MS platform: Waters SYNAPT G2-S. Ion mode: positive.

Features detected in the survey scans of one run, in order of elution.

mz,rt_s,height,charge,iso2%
457.109,326,5.0e3,-,-
251.128,326,3.8e3,-,-
165.055,326,3.1e3,-,-
483.175,326,2.9e3,-,-
137.060,326,1.3e3,-,-
181.123,326,1.1e3,-,-
288.089,326,4.8e2,-,-
121.065,327,2.7e3,-,-
294.169,327,1.1e3,-,-
137.096,327,8.8e2,-,-
249.184,328,9.6e2,-,-
235.168,328,7.6e2,-,-
270.170,329,2.9e3,-,-
727.364,329,1.6e3,1,-
198.112,329,1.4e3,-,-
203.143,329,4.1e2,-,-
252.160,329,4.1e2,-,-
266.137,330,2.4e3,-,-
372.167,330,2.1e3,2,-
277.142,330,5.6e2,-,-
191.107,330,4.3e2,-,-
339.053,331,3.4e3,1,-
224.164,331,6.7e2,-,-
345.038,331,4.7e2,-,-
229.017,331,4.6e2,-,-
135.117,332,1.2e3,-,-
213.022,332,9.9e2,-,-
330.137,332,4.8e2,-,-
281.078,332,3.9e2,-,-
123.044,333,5.0e3,-,-
325.212,333,3.9e3,-,-
235.133,333,2.4e3,-,-
238.144,333,2.0e3,-,-
278.136,333,1.9e3,-,-
372.237,333,8.2e2,-,-
163.112,333,7.0e2,-,-
203.001,333,4.7e2,-,-
209.154,333,4.5e2,-,-
240.159,334,2.8e3,-,-
289.107,334,2.4e3,-,-
207.138,334,1.3e3,-,-
193.121,334,1.2e3,-,-
165.127,334,8.3e2,-,-
393.189,334,4.4e2,-,-
265.141,335,2.4e3,-,-
421.037,335,1.5e3,-,-
179.143,335,6.3e2,-,-
361.005,336,3.7e3,1,-
254.175,336,1.9e3,-,-
231.137,336,6.6e2,-,-
177.164,337,6.9e3,-,-
195.174,337,4.4e3,-,-
301.071,337,4.0e3,-,-
411.198,337,3.1e3,-,-
255.065,337,1.8e3,-,-
1035.266,337,1.1e3,1,-
235.169,337,9.5e2,-,-
367.021,337,7.9e2,-,-
263.128,337,5.1e2,-,-
243.101,338,7.3e3,1,-
265.084,338,1.4e3,-,-
217.123,338,5.1e2,-,-
233.117,338,4.8e2,-,-
124.048,338,4.0e2,-,-
181.086,339,4.2e3,-,-
197.190,339,4.0e3,-,-
413.215,339,3.0e3,-,-
135.080,339,1.6e3,-,-
400.268,339,1.2e3,-,-
137.096,339,4.4e2,-,-
209.117,341,3.3e3,-,-
107.049,341,2.0e3,-,-
133.065,341,1.9e3,-,-
149.096,341,1.9e3,-,-
441.208,341,1.2e3,-,-
123.117,341,1.0e3,-,-
251.200,341,9.6e2,-,-
131.086,341,7.9e2,-,-
159.117,341,6.1e2,-,-
277.142,341,5.6e2,-,-
137.132,341,5.5e2,-,-
175.112,341,4.6e2,-,-
121.101,342,1.5e3,-,-
267.195,342,1.4e3,-,-
193.159,342,7.6e2,-,-
145.101,342,7.1e2,-,-
161.132,342,6.3e2,-,-
292.152,342,5.9e2,-,-
165.090,342,4.9e2,-,-
266.136,343,4.8e3,-,-
226.143,343,2.5e3,-,-
127.112,343,2.0e3,-,-
263.164,343,1.1e3,-,-
203.143,343,7.7e2,-,-
321.168,343,6.5e2,-,-
297.167,343,6.0e2,-,-
151.112,344,1.3e3,-,-
191.107,344,4.7e2,-,-
279.157,345,3.2e3,-,-
221.153,345,2.0e3,-,-
315.085,345,2.0e3,-,-
109.101,345,1.7e3,-,-
133.101,345,9.4e2,-,-
268.155,345,8.7e2,-,-
175.148,345,6.9e2,-,-
247.169,345,6.0e2,-,-
169.122,345,5.8e2,-,-
261.148,345,5.7e2,-,-
219.138,346,1.1e3,-,-
409.175,346,8.0e2,-,-
236.167,346,6.3e2,-,-
247.132,346,6.0e2,-,-
351.016,347,2.2e3,-,-
982.807,349,5.5e3,-,-
1103.603,350,8.3e3,-,-
1035.792,350,7.8e3,-,-
1168.397,350,7.5e3,-,-
1103.310,350,7.5e3,-,-
1103.370,350,7.1e3,-,-
1042.238,350,6.8e3,-,-
1042.293,350,6.4e3,-,-
1042.409,350,5.9e3,-,-
984.381,351,8.1e3,-,-
935.310,351,7.9e3,-,-
984.281,351,7.8e3,-,-
1192.146,351,7.8e3,-,-
1059.852,351,7.3e3,-,-
1121.313,351,7.2e3,1,-
1121.844,351,6.9e3,-,-
1045.682,351,6.9e3,-,-
1121.020,351,6.8e3,-,-
1059.684,351,6.8e3,-,-
984.063,351,5.8e3,-,-
1096.804,351,5.5e3,-,-
1167.829,351,5.4e3,2,-
1168.144,352,8.2e3,-,-
1176.330,352,8.2e3,-,-
1192.020,352,7.8e3,-,-
1107.193,352,7.4e3,1,-
1038.402,352,7.3e3,3,-
1045.850,352,7.0e3,-,-
1121.253,352,7.0e3,-,-
1107.076,352,7.0e3,-,-
1045.625,352,6.5e3,-,-
1191.896,352,6.4e3,-,-
1107.550,352,5.9e3,-,-
1060.019,352,5.5e3,-,-
1045.961,352,5.5e3,-,-
1120.960,352,5.2e3,-,-
1122.076,353,8.3e3,-,-
1192.270,353,8.2e3,-,-
1099.664,353,8.1e3,-,-
983.959,353,8.0e3,-,-
1168.379,353,8.0e3,3,-
1045.904,353,7.9e3,-,-
891.014,353,7.8e3,-,-
1099.538,353,7.8e3,-,-
1058.907,353,7.7e3,-,-
936.014,353,7.3e3,-,-
1192.460,353,7.1e3,-,-
1107.429,353,6.9e3,-,-
891.584,353,6.8e3,-,-
1099.485,353,6.7e3,-,-
1037.413,353,6.6e3,-,-
1098.426,353,6.5e3,1,-
1176.395,353,6.4e3,1,-
1098.963,353,6.4e3,3,-
1122.432,353,6.3e3,-,-
890.963,353,6.0e3,-,-
1058.854,353,5.9e3,-,-
1121.373,353,5.9e3,-,-
1106.370,353,5.4e3,-,-
1192.521,353,5.3e3,-,-
1037.788,353,5.2e3,-,-
1107.371,354,7.9e3,-,-
1059.963,354,7.4e3,-,-
1045.792,354,6.7e3,-,-
1038.512,354,6.6e3,-,-
1168.268,354,6.6e3,2,-
1191.144,354,6.0e3,-,-
1176.831,354,5.4e3,-,-
1175.638,354,5.3e3,1,-
1121.077,354,5.2e3,-,-
1121.133,354,5.0e3,-,-
1107.840,354,4.8e3,-,-
891.107,355,8.3e3,1,-
936.864,355,7.2e3,-,-
1102.430,355,6.9e3,-,-
1171.085,355,6.7e3,-,-
1107.606,355,6.6e3,-,-
1107.488,355,6.4e3,-,-
1175.579,355,5.6e3,-,-
1122.494,355,5.3e3,-,-
1099.364,355,5.1e3,-,-
1060.132,355,4.4e3,-,-
1166.953,357,7.1e3,-,-
1106.308,357,6.9e3,-,-
1098.487,357,6.8e3,-,-
1171.147,357,6.4e3,-,-
1102.313,357,6.4e3,-,-
